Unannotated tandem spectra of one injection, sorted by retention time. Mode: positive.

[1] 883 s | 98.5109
96.008	100
87.002	76
77.997	12
97.007	12
88.021	5
86.005	5
95.003	4
82.994	3
87.112	3
88.004	3

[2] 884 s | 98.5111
87.003	100
96.009	97
97.010	12
95.010	12
86.006	11
77.999	9
90.946	8
88.005	7

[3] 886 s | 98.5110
96.008	100
87.003	96
90.946	9
88.004	7
95.986	5

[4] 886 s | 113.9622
113.962	100
90.947	32
108.958	8
100.943	4
91.947	1
99.002	1

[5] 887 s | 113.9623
113.962	100
90.947	31
108.958	7
100.941	6
99.002	2
112.021	1
97.026	1

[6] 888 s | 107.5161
86.005	100
86.999	24
96.009	23
93.020	21
98.013	21
81.998	20
88.023	20
81.043	17
89.947	16

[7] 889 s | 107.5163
86.004	100
86.027	50
95.009	38
85.986	17
89.949	14

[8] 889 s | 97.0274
87.003	100
94.009	11
86.006	5
84.947	3

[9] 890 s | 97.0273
87.004	100
95.013	24
77.997	10
94.007	9

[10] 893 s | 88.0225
78.000	100
86.006	53
82.991	13

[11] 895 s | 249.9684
226.954	100
203.937	46
226.916	35
207.984	20
224.921	19
227.965	19
185.929	19
156.965	17
244.931	16
210.914	16
208.917	15
209.942	13
113.963	13
220.864	13
151.977	12
214.937	12
153.954	11
190.871	11
174.985	10
197.872	10
133.969	10
181.956	10
192.908	10
159.964	9
225.990	9
228.956	9
115.955	9
170.092	9

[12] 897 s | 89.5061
87.003	100
86.006	9
88.005	3

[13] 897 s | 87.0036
87.004	100
84.960	24
77.989	10
85.045	9

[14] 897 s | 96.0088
87.004	100
96.008	81
90.948	14
86.005	8
77.998	5
90.933	5

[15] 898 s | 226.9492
181.948	100
186.953	63
163.938	56
204.964	35
184.969	30
114.970	23
164.939	18
145.928	16
161.945	16
165.941	16
145.953	14
202.972	14
161.956	13
128.947	13
126.957	12
136.953	12
118.940	11
159.041	11
211.081	10
203.896	10
143.957	9
133.949	9
156.980	8
224.950	8
105.073	8
116.970	8
181.010	8
124.955	8

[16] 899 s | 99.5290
87.004	100
96.008	44
90.946	10
77.998	9
86.007	6
88.022	4

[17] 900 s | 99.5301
87.004	100
96.009	55
90.946	8
77.997	5
79.017	4
86.006	4
97.011	4
98.008	3

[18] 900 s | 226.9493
186.955	100
181.948	56
184.966	46
128.948	44
204.966	36
163.940	34
114.971	28
118.940	26
174.983	16
90.945	16
202.969	14
161.947	12
203.942	12
159.970	11
167.963	10
161.003	10
183.952	9
113.962	9
182.960	9
210.939	9
189.954	8
205.937	8
115.051	8
138.963	8
145.928	8
119.972	8
164.941	8
205.963	8

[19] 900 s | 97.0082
87.003	100
90.947	22
88.952	7
86.005	7
97.009	6
82.997	5
78.000	5

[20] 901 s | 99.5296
87.004	100
96.008	43
90.947	12
97.009	10
79.016	4
98.008	3

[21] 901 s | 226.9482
204.966	100
181.947	96
186.953	81
163.938	41
114.969	33
117.980	29
111.964	25
128.951	25
159.966	25
118.942	19
113.963	19
182.951	19
178.948	18
174.986	17
226.952	17
116.965	17
181.973	14
194.943	14
202.972	13
98.966	13
179.977	13
123.943	11
135.946	11
164.941	11
216.006	11
118.964	11
131.054	11
184.965	11

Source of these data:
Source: Citrus sinensis
Instrument: maXis 4G
Preparation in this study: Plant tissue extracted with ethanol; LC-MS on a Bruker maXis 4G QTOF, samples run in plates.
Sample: material: Roots; genotype: rootstock: Swingle; hlb disease rating: 3; strain: Valencia
Data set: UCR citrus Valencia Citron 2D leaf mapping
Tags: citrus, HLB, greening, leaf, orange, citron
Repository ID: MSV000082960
